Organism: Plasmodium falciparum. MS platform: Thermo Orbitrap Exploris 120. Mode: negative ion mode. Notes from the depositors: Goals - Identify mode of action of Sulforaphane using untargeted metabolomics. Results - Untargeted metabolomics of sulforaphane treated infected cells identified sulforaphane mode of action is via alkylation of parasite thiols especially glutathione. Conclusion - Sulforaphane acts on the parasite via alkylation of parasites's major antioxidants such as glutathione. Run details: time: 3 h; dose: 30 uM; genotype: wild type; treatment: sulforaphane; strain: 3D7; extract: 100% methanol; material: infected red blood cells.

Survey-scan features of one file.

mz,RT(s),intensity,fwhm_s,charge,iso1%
278.188,651,2.3e5,31,-,-
647.242,651,2.2e5,7,-,-
263.994,651,1.9e5,5,-,-
285.045,651,1.2e5,14,-,-
354.061,651,1.2e5,11,-,-
361.996,651,1.0e5,10,-,-
93.020,651,8.4e4,16,-,-
657.110,651,7.3e4,11,-,-
306.086,652,2.7e5,13,-,-
321.087,652,2.3e5,16,-,-
292.203,652,2.0e5,26,-,-
496.241,652,1.3e5,15,1,38
329.062,652,1.2e5,15,-,-
306.057,652,1.1e5,6,-,-
556.139,652,1.1e5,11,-,-
139.007,652,1.0e5,19,-,-
279.180,652,7.4e4,27,-,-
207.068,652,6.7e4,12,-,-
171.077,652,6.5e4,18,-,-
233.066,652,6.1e4,28,-,-
354.109,652,5.7e4,11,-,-
272.089,653,4.6e5,15,1,11
305.045,653,3.8e5,12,-,-
306.064,653,2.9e5,7,-,-
584.268,653,2.8e5,11,1,25
593.162,653,1.7e5,14,-,-
657.126,653,1.6e5,10,-,-
306.061,653,1.6e5,5,-,-
942.228,653,1.3e5,9,-,-
344.032,653,1.0e5,15,-,-
488.298,653,1.0e5,13,-,-
846.231,653,9.0e4,11,-,-
389.270,653,8.7e4,26,-,-
558.155,653,8.1e4,11,-,-
824.248,654,2.0e5,11,1,40
598.284,654,1.9e5,12,1,40
758.413,654,1.5e5,13,1,36
251.071,654,1.1e5,13,-,-
651.117,654,9.2e4,8,-,-
611.145,654,7.0e4,9,-,-
403.060,654,6.9e4,10,-,-
433.150,654,6.9e4,12,-,-
248.023,654,5.6e5,13,1,8
170.997,654,2.9e5,47,-,-
404.053,654,1.3e5,11,-,-
518.159,654,1.1e5,8,-,-
265.148,654,1.0e5,27,-,-
612.300,654,9.4e4,8,-,-
259.057,654,8.8e4,14,-,-
703.408,654,8.6e4,11,-,-
985.584,654,7.0e4,11,-,-
428.215,654,6.8e4,17,-,-
307.075,655,4.3e5,15,-,-
304.061,655,2.9e5,14,-,-
152.535,655,2.4e5,13,-,-
429.142,655,2.2e5,12,1,19
288.066,655,1.5e5,14,-,-
402.199,655,1.5e5,13,-,-
920.245,655,1.4e5,9,1,45
338.066,655,1.3e5,12,-,-
568.157,655,8.2e4,7,-,-
254.078,655,7.5e4,10,-,-
677.442,655,6.9e4,7,-,-
167.058,655,6.7e4,11,-,-
344.023,655,6.3e4,16,-,-
683.398,655,5.8e4,8,-,-
248.077,656,1.8e5,10,-,-
328.046,656,1.4e5,15,-,-
243.062,657,3.0e5,12,-,-
211.076,657,1.9e5,15,-,-
713.409,657,1.1e5,7,-,-
306.095,657,8.4e4,15,-,-
348.105,657,5.8e4,9,-,-
796.227,658,4.4e5,6,1,30
818.210,658,1.1e5,5,-,-
698.398,659,7.3e4,7,-,-
663.412,659,7.1e4,8,-,-
262.070,659,6.1e4,9,-,-
123.902,660,4.2e5,11,-,-
511.125,660,2.7e5,5,-,-
979.293,660,1.4e5,5,1,33
125.900,660,1.3e5,23,-,-
125.899,660,9.9e4,6,-,-
127.897,660,7.3e4,9,-,-
598.381,660,7.1e4,6,-,-
700.231,660,6.5e4,5,-,-
401.015,660,6.5e4,13,-,-
423.152,660,6.0e4,12,-,-
130.051,661,5.7e5,10,-,-
300.130,661,1.6e5,5,-,-
694.192,661,1.0e5,5,-,-
312.130,661,9.4e4,6,-,-
250.093,661,7.1e4,8,-,-
187.072,661,6.1e4,10,-,-
304.115,662,6.2e5,12,1,13
672.209,662,2.2e5,7,1,19
855.275,662,2.0e5,6,1,35
369.121,662,1.7e5,8,-,-
449.107,662,1.3e5,6,-,-
314.136,662,6.6e4,10,-,-
496.183,662,6.3e4,5,-,-
310.114,663,1.3e5,6,-,-
469.145,663,9.0e4,15,-,-
461.113,663,7.6e4,8,-,-
313.117,663,6.8e4,5,-,-
644.179,663,6.7e4,5,-,-
576.213,663,5.9e4,7,-,-
280.036,664,6.5e5,9,-,-
168.043,664,6.2e5,4,-,-
132.868,664,5.6e5,5,-,-
427.125,664,3.8e5,12,1,12
179.056,664,1.9e5,6,-,-
731.257,664,1.9e5,7,-,-
130.062,664,1.8e5,5,-,-
136.863,664,1.5e5,6,-,-
349.120,664,1.1e5,9,-,-
298.114,664,2.9e5,7,-,-
122.985,664,2.1e5,15,-,-
225.065,664,1.7e5,13,-,-
365.125,664,1.6e5,7,-,-
242.080,664,1.2e5,9,-,-
911.321,664,7.5e4,5,-,-
914.323,664,7.2e4,5,-,-
545.189,664,6.4e4,8,-,-
679.261,664,6.4e4,5,-,-
116.929,665,5.1e5,4,-,-
132.900,665,4.1e5,4,-,-
177.845,665,3.7e5,4,-,-
137.892,665,3.4e5,4,-,-
313.128,665,2.2e5,8,-,-
728.255,665,1.6e5,8,1,22
153.869,665,1.3e5,7,-,-
496.194,665,7.7e4,8,-,-
301.117,665,5.9e4,4,-,-
174.947,665,5.8e4,12,-,-
95.962,666,1.0e5,10,-,-
152.012,666,8.6e4,10,-,-
613.226,666,8.3e4,14,-,-
294.051,666,7.7e4,9,-,-
93.020,666,6.3e4,5,-,-
167.837,667,6.3e5,3,-,-
245.062,667,2.2e5,11,-,-
246.069,667,7.9e4,14,-,-
296.013,667,7.5e4,13,-,-
228.064,667,7.3e4,12,-,-
130.062,668,2.6e5,9,-,-
715.237,668,1.2e5,7,-,-
487.276,668,8.4e4,8,-,-
174.840,668,5.8e4,5,-,-
134.865,669,5.8e5,35,-,-
584.168,669,5.4e5,8,1,18
532.171,669,1.8e5,10,-,-
764.231,669,1.7e5,9,1,32
947.297,669,9.1e4,6,-,-
96.971,669,6.8e4,8,-,-
401.101,670,5.7e5,9,1,12
110.985,670,4.1e5,13,-,-
136.863,670,3.0e5,25,-,-
366.109,670,2.7e5,11,-,-
767.234,670,2.0e5,8,1,24
620.144,670,1.9e5,7,-,-
398.099,670,1.3e5,11,-,-
622.142,670,1.2e5,8,-,-
437.078,670,1.1e5,7,-,-
459.060,670,1.0e5,8,-,-
642.126,670,9.5e4,9,-,-
803.211,670,9.5e4,8,-,-
306.050,670,8.9e4,16,-,-
639.124,670,5.9e4,5,-,-
581.165,671,1.6e5,11,-,-
950.300,671,8.2e4,8,-,-
505.122,671,7.5e4,23,-,-
246.020,671,7.0e4,10,-,-
439.075,671,6.6e4,6,-,-
534.168,671,6.1e4,6,-,-
430.159,672,2.7e5,11,-,-
200.056,672,1.3e5,17,-,-
914.286,672,8.5e4,8,-,-
149.009,672,8.0e4,14,-,-
229.083,672,7.1e4,14,-,-
612.189,672,7.0e4,11,-,-
202.072,672,6.8e4,43,-,-
203.074,672,5.9e4,7,-,-
548.155,673,4.4e5,10,1,18
731.221,673,2.7e5,7,1,27
382.103,673,2.1e5,10,-,-
695.244,673,1.2e5,9,-,-
688.188,673,1.1e5,10,-,-
195.057,673,9.5e4,13,-,-
291.049,673,8.4e4,12,-,-
911.285,673,6.6e4,7,-,-
512.178,673,5.9e4,10,-,-
503.301,673,5.9e4,38,-,-
383.100,674,6.6e5,13,1,14
203.799,674,5.5e5,4,-,-
179.842,674,4.8e5,6,-,-
177.845,674,4.4e5,5,-,-
166.833,674,3.1e5,6,-,-
570.137,674,1.3e5,7,-,-
598.382,674,1.2e5,6,-,-
